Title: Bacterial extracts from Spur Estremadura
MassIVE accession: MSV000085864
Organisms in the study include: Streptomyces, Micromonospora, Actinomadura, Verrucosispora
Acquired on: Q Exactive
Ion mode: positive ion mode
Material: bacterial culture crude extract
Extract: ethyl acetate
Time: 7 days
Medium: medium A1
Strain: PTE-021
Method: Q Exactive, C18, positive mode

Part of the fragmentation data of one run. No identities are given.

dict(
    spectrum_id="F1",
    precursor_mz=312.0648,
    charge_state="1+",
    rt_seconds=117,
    peakList={153.1022: 4, 170.9853: 5, 186.9801: 6, 188.9957: 5, 204.9902: 8, 219.0064: 3, 227.0475: 31, 243.0425: 31, 245.0582: 63, 261.0527: 14, 271.0374: 29, 289.0478: 100}
)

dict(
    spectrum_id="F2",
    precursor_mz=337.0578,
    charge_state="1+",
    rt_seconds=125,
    peakList={84.9602: 54, 132.9584: 16, 158.9744: 12, 170.9736: 8, 174.9686: 16, 186.9688: 41, 198.9686: 19, 202.9640: 10, 216.9786: 15, 220.9740: 13, 227.0703: 11, 231.0303: 11, 234.9897: 28, 245.0803: 17, 263.0907: 12, 273.0755: 100, 291.0527: 12, 291.0868: 42}
)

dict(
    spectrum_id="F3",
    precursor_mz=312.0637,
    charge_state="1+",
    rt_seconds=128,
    peakList={170.9853: 5, 186.9801: 7, 188.9951: 6, 204.9908: 11, 227.0473: 28, 241.0271: 4, 243.0423: 27, 245.0582: 65, 261.0530: 14, 271.0370: 31, 289.0477: 100}
)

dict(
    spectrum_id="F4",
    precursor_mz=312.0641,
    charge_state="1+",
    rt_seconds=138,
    peakList={173.0007: 4, 200.9956: 6, 227.0474: 28, 241.0266: 13, 243.0423: 30, 245.0582: 68, 261.0532: 15, 271.0373: 26, 289.0478: 100}
)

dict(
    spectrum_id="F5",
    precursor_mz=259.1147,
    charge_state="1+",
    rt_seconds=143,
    peakList={113.9639: 2, 128.9508: 3, 132.0655: 2, 146.0602: 4, 146.9619: 1, 182.0831: 5, 194.9406: 4, 195.0915: 7, 211.0867: 20, 213.1027: 3, 213.1237: 2, 217.9569: 3, 223.0867: 2, 231.1131: 3, 241.0969: 16, 241.1340: 2, 259.1126: 100}
)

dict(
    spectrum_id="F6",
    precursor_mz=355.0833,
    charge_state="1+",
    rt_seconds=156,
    peakList={90.9771: 42, 158.9644: 9, 210.0084: 9, 226.0031: 6, 228.0189: 4, 252.9905: 6, 253.9983: 100, 271.0005: 3, 272.0076: 14, 305.1837: 4, 305.2133: 3, 308.8998: 3, 314.0557: 18, 332.0673: 14}
)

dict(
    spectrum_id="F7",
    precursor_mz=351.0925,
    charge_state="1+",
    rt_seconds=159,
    peakList={84.9604: 5, 90.9772: 56, 130.0652: 4, 158.0602: 33, 159.0684: 5, 198.0379: 5, 199.0456: 26, 276.0191: 4, 283.1053: 87, 287.0913: 11, 305.0869: 100, 328.0707: 3}
)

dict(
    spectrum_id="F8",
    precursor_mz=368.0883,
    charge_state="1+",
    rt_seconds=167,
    peakList={84.9601: 5, 209.1280: 4, 224.9956: 5, 243.0062: 8, 245.0218: 6, 256.1075: 5, 281.0572: 20, 283.0735: 37, 297.0536: 5, 299.0667: 64, 301.0844: 43, 309.0515: 4, 317.0750: 6, 317.1065: 4, 327.0633: 100, 345.0738: 74, 345.1162: 4, 368.0862: 5}
)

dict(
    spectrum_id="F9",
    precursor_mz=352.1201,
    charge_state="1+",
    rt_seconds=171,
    peakList={84.9602: 45, 90.9771: 6, 102.9706: 4, 136.0613: 8, 158.0598: 4, 159.0634: 3, 220.1190: 18, 283.0959: 16, 284.1086: 4, 288.0942: 5, 301.1068: 58, 306.0897: 4, 311.0910: 20, 319.1178: 17, 329.1018: 100, 347.1121: 27}
)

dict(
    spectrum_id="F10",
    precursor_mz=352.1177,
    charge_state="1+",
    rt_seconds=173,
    peakList={84.9602: 39, 102.9705: 4, 136.0616: 4, 220.1193: 10, 265.0851: 4, 283.0961: 20, 301.1069: 56, 311.0911: 21, 319.1176: 13, 329.1017: 100, 347.1126: 20}
)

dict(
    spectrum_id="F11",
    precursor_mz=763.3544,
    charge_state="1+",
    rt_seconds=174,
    peakList={84.9603: 10, 283.0961: 12, 301.1068: 32, 311.0912: 30, 319.1177: 7, 329.1017: 100, 347.1123: 21, 537.2228: 17}
)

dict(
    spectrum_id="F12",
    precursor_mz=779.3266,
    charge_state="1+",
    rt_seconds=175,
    peakList={281.0580: 6, 283.0738: 11, 297.0523: 3, 299.0686: 27, 301.0845: 13, 317.0769: 3, 327.0637: 35, 344.0677: 3, 345.0737: 34, 489.1789: 6, 506.1829: 3, 507.1897: 100, 524.1943: 5, 525.1994: 43, 553.1967: 7}
)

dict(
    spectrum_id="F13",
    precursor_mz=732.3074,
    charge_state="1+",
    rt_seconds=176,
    peakList={121.0649: 3, 205.9898: 4, 234.0211: 7, 252.0315: 100, 279.0273: 3, 280.0263: 76, 299.0689: 10, 341.0666: 7, 345.0730: 3, 348.0995: 4, 460.1520: 36, 463.1253: 7, 506.1821: 65, 507.1858: 7, 524.1926: 16}
)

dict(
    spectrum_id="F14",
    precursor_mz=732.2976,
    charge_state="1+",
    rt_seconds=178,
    peakList={121.0650: 4, 234.0206: 7, 251.0332: 4, 252.0315: 100, 279.0311: 4, 280.0264: 68, 299.0680: 8, 341.0665: 5, 460.1523: 41, 463.1260: 4, 506.1823: 39, 507.1880: 8, 524.1932: 7}
)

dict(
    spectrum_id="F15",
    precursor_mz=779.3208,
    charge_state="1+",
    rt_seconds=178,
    peakList={281.0574: 5, 283.0733: 6, 299.0685: 23, 301.0845: 8, 327.0635: 21, 345.0736: 18, 489.1798: 8, 506.1820: 3, 507.1898: 100, 524.1912: 4, 525.1992: 26, 553.2014: 4}
)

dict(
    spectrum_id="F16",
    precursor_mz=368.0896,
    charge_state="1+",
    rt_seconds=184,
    peakList={158.0596: 5, 185.0004: 4, 211.0174: 5, 242.0668: 4, 260.0763: 6, 281.0584: 9, 283.0737: 26, 286.0560: 7, 297.0530: 9, 299.0684: 69, 301.0840: 30, 303.0634: 5, 304.0665: 17, 309.0536: 4, 317.0792: 8, 322.0842: 5, 327.0633: 100, 345.0733: 55}
)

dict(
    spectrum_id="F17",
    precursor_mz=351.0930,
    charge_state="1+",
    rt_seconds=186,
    peakList={84.9602: 5, 90.9771: 60, 141.0697: 6, 214.0322: 5, 283.1049: 100, 287.0914: 10, 305.0860: 46}
)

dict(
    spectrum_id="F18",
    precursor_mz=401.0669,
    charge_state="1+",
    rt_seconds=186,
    peakList={165.9710: 7, 179.9866: 7, 239.9822: 8, 240.9908: 8, 268.9855: 5, 285.0322: 6, 286.0395: 29, 288.0198: 11, 289.0263: 11, 304.0141: 8, 304.0501: 12, 314.0344: 94, 316.0139: 30, 317.0220: 6, 318.0292: 29, 332.0466: 31, 360.0401: 82, 378.0505: 100}
)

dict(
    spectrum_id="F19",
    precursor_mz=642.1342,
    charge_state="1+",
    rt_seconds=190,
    peakList={203.9598: 16, 246.9648: 6, 283.1035: 14, 336.0128: 7, 354.0262: 13, 355.0344: 33, 383.0328: 7, 391.0638: 5, 397.0323: 23, 440.0895: 10, 500.0865: 6, 505.0760: 11, 553.1179: 23, 596.1279: 15, 614.1434: 100, 642.1314: 20}
)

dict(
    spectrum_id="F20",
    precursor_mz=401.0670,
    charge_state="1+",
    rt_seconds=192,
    peakList={165.9709: 7, 179.9865: 7, 239.9825: 6, 240.9904: 8, 268.9856: 7, 286.0395: 28, 288.0193: 10, 289.0269: 10, 291.0422: 26, 304.0144: 6, 304.0503: 12, 314.0344: 100, 316.0138: 31, 318.0293: 28, 319.0374: 9, 332.0460: 34, 360.0401: 81, 378.0506: 100}
)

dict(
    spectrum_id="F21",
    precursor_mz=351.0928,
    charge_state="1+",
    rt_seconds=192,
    peakList={90.9771: 57, 214.0323: 4, 283.1050: 100, 305.0868: 43}
)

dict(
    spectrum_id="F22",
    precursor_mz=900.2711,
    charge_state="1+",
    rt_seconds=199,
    peakList={86.0604: 9, 189.1143: 22, 286.0383: 12, 314.0349: 33, 317.0345: 9, 332.0446: 10, 333.0537: 31, 334.0395: 29, 335.0482: 100, 346.0246: 8, 348.0400: 7, 360.0387: 9, 366.0476: 9, 378.0508: 11, 380.0453: 20, 396.0609: 8, 594.1575: 16, 612.1674: 61}
)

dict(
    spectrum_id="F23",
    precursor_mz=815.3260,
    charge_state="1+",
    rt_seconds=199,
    peakList={261.1235: 10, 262.1265: 4, 299.0692: 6, 317.0805: 86, 335.0912: 45, 345.0755: 100, 363.0858: 28, 559.1847: 6}
)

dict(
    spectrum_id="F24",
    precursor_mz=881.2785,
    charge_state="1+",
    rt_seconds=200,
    peakList={315.0416: 9, 317.0565: 6, 333.0530: 100, 361.0479: 58, 575.1580: 18}
)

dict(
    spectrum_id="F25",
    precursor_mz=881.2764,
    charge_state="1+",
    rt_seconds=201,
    peakList={315.0411: 7, 317.0570: 5, 333.0529: 100, 361.0478: 58, 575.1582: 15}
)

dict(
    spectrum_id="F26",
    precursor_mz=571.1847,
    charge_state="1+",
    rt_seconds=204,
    peakList={129.0312: 5, 215.0917: 11, 315.0413: 4, 317.0575: 5, 333.0529: 100, 361.0491: 35, 525.1819: 7}
)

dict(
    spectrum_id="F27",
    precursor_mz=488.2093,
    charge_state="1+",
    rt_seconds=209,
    peakList={137.0460: 3, 211.1442: 18, 212.1471: 15, 232.0639: 5, 250.0748: 72, 266.0474: 3, 267.0504: 4, 268.0852: 34, 277.1547: 3, 278.0697: 100, 278.1577: 4, 296.0802: 18}
)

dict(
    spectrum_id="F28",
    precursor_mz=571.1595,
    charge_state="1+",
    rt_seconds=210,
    peakList={109.0501: 11, 129.0311: 38, 141.0401: 3, 142.0389: 14, 215.0916: 100, 233.1263: 5, 333.0560: 16, 333.1111: 14, 351.1237: 8, 361.0176: 23, 361.1040: 9, 379.0328: 5, 379.1184: 5, 543.1602: 6}
)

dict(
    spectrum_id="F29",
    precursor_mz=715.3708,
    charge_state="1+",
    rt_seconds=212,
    peakList={84.9603: 15, 285.1120: 13, 295.0957: 9, 303.1226: 8, 313.1068: 100, 331.1174: 29, 336.1230: 3, 505.2329: 15}
)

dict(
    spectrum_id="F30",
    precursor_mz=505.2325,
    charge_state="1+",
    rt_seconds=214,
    peakList={84.9602: 26, 102.9707: 3, 211.1440: 5, 267.1018: 4, 285.1119: 26, 295.0949: 10, 303.1219: 11, 305.0830: 3, 305.1108: 4, 313.1066: 100, 331.1177: 29}
)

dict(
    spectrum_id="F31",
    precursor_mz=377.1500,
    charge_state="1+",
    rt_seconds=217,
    peakList={84.9602: 31, 267.1013: 4, 285.1118: 19, 295.0958: 11, 303.1225: 10, 313.1067: 100, 331.1172: 30, 336.1235: 4}
)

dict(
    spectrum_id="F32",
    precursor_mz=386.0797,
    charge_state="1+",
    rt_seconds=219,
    peakList={299.0471: 12, 301.0630: 20, 317.0579: 100, 345.0528: 43}
)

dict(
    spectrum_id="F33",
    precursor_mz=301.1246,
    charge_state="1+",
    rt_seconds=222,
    peakList={90.9771: 46, 130.0653: 3, 144.0442: 40, 163.1228: 75, 192.1022: 5, 239.0810: 3, 256.1724: 4, 269.1185: 10, 283.1062: 22, 283.1394: 2, 301.1249: 100}
)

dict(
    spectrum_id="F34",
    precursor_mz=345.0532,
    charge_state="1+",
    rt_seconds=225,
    peakList={90.9770: 7, 98.9846: 7, 130.0654: 4, 137.0458: 4, 167.1064: 8, 208.8828: 18, 226.8934: 13, 277.1043: 100, 277.1488: 9, 280.8681: 14, 299.0470: 4, 301.0629: 7, 317.0576: 43, 345.0520: 8}
)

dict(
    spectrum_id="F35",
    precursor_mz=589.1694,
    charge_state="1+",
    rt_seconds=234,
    peakList={299.0471: 7, 301.0633: 4, 306.1210: 11, 317.0580: 100, 345.0530: 36, 543.1728: 6}
)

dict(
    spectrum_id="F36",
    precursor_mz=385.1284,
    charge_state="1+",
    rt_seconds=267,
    peakList={90.9771: 17, 158.9642: 3, 168.9678: 8, 184.9642: 3, 212.9590: 64, 213.9673: 4, 230.9691: 5, 270.0294: 100, 288.0406: 11, 311.0543: 3, 344.1028: 4, 362.1133: 4}
)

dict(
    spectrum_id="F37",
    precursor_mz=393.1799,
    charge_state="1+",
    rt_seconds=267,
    peakList={84.9602: 34, 283.1325: 11, 301.1433: 30, 311.1270: 8, 319.1535: 22, 329.1380: 100, 347.1487: 49, 352.1542: 5}
)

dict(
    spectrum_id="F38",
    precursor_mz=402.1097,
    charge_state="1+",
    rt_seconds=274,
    peakList={96.0448: 19, 210.1026: 4, 272.0733: 5, 292.0963: 11, 315.0790: 8, 333.0894: 100, 361.0843: 21}
)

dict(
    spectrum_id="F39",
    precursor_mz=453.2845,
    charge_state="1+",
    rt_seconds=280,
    peakList={90.9774: 2, 159.7999: 1, 203.1433: 2, 219.1743: 31, 235.1188: 31, 380.3186: 1, 407.1295: 2, 435.2713: 16, 453.2822: 100}
)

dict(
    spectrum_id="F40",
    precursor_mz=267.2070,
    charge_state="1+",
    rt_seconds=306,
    peakList={135.0804: 100, 152.1069: 37, 222.1486: 73}
)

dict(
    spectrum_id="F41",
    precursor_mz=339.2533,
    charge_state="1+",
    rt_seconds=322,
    peakList={81.0703: 10, 105.0701: 10, 107.0858: 13, 109.0650: 9, 121.1014: 14, 123.0917: 11, 127.1120: 20, 133.1014: 11, 139.1116: 49, 151.1116: 100, 162.0912: 10, 165.1272: 14, 169.1223: 32, 183.1376: 32, 193.1583: 12, 221.1534: 10, 303.2312: 15, 321.2418: 24}
)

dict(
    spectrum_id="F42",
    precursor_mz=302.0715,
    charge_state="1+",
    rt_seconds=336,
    peakList={86.0606: 4, 120.0809: 19, 223.0049: 39, 237.9080: 10, 238.0285: 4, 241.0152: 16, 242.2478: 8, 246.0209: 100, 252.0066: 6, 256.0390: 13, 261.0444: 98, 261.1227: 24, 264.0317: 5, 279.0547: 51, 284.0738: 5, 287.0474: 3, 302.0711: 9}
)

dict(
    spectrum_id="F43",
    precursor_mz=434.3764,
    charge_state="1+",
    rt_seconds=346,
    peakList={81.0704: 2, 83.0609: 53, 95.0861: 2, 149.0231: 6, 163.0390: 7, 193.0493: 12, 207.0650: 18, 237.0754: 9, 417.3439: 3, 434.3739: 100}
)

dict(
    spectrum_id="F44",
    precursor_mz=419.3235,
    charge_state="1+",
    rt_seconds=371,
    peakList={85.1017: 35, 146.0602: 4, 149.0232: 100, 167.0338: 4}
)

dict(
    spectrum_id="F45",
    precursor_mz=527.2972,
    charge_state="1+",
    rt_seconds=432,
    peakList={85.0265: 3, 171.0058: 3, 174.0547: 13, 219.1741: 8, 233.0419: 100, 527.2976: 70}
)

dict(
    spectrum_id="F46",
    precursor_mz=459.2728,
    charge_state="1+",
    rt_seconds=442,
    peakList={81.0704: 1, 93.0702: 1, 95.0859: 1, 109.1013: 1, 121.0649: 21, 138.0910: 2, 177.1266: 3, 180.1018: 5, 239.1432: 2, 261.1808: 1, 295.2055: 3, 400.3211: 5, 403.2632: 3, 442.3294: 4, 444.2530: 34, 459.2745: 100}
)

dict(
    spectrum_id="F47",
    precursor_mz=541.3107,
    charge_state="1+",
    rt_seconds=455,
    peakList={81.0703: 2, 83.0863: 2, 91.9205: 2, 95.0860: 2, 203.0312: 7, 233.0418: 49, 242.1744: 3, 309.2783: 34, 541.3122: 100}
)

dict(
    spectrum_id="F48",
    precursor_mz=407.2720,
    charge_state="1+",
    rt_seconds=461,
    peakList={100.0761: 11, 156.1382: 100, 407.2724: 22}
)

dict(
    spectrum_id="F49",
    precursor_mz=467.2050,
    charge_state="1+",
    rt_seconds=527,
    peakList={111.0444: 8, 112.0482: 2, 198.9644: 36, 242.9547: 15, 249.1352: 2, 311.0901: 18, 338.3711: 2, 341.2065: 2, 345.2528: 2, 355.0792: 30, 355.1194: 2, 375.1664: 2, 390.7336: 2, 399.1790: 4, 467.2051: 100}
)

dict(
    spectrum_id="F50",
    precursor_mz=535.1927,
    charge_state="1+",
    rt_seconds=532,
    peakList={198.9647: 20, 242.9543: 10, 311.0897: 16, 355.0797: 23, 467.2046: 100}
)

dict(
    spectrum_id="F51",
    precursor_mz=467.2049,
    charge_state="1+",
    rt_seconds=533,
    peakList={111.0444: 2, 198.9646: 35, 224.9440: 1, 242.9542: 16, 311.0896: 20, 337.0702: 2, 355.0797: 30, 358.1501: 1, 467.2047: 100}
)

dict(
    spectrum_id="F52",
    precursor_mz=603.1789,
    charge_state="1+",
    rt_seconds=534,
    peakList={198.9646: 19, 242.9545: 8, 311.0898: 13, 355.0800: 23, 414.2626: 6, 467.2046: 100}
)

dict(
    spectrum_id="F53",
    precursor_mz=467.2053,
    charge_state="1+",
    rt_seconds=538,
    peakList={128.8951: 3, 133.0857: 3, 198.9646: 34, 218.1735: 3, 242.9540: 13, 252.8956: 5, 270.9062: 3, 276.2167: 3, 311.0890: 19, 336.2316: 4, 355.0789: 36, 390.7486: 3, 467.2047: 100}
)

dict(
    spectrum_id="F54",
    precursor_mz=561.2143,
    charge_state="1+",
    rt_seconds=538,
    peakList={102.9690: 14, 146.9586: 20, 159.0314: 21, 169.0515: 13, 169.9745: 51, 187.9853: 18, 192.9644: 19, 228.9309: 100, 231.9753: 12, 251.9470: 33, 290.9306: 12, 295.9362: 23, 313.9471: 26, 323.0454: 14, 341.0562: 18, 364.0709: 17, 408.0618: 12, 426.0726: 28}
)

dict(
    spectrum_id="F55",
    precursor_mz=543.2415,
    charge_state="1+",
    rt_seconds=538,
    peakList={100.9913: 13, 126.9706: 9, 144.9807: 25, 162.9913: 21, 192.9480: 19, 210.9584: 15, 254.9487: 11, 257.1060: 18, 272.9593: 23, 275.1163: 100, 293.1263: 23, 303.1104: 10, 305.0729: 18, 323.0826: 17, 367.0708: 10, 385.0843: 29, 479.1979: 38, 497.2086: 59}
)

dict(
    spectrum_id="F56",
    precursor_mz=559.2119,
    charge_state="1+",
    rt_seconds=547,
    peakList={90.9482: 37, 113.9639: 66, 123.9848: 20, 144.9579: 49, 162.9687: 37, 167.9740: 75, 182.9410: 22, 183.9693: 21, 187.9463: 67, 205.9568: 33, 239.0731: 72, 257.0835: 66, 280.0991: 100, 288.9305: 24, 293.9371: 33, 296.0939: 27, 362.0724: 50, 406.0621: 43}
)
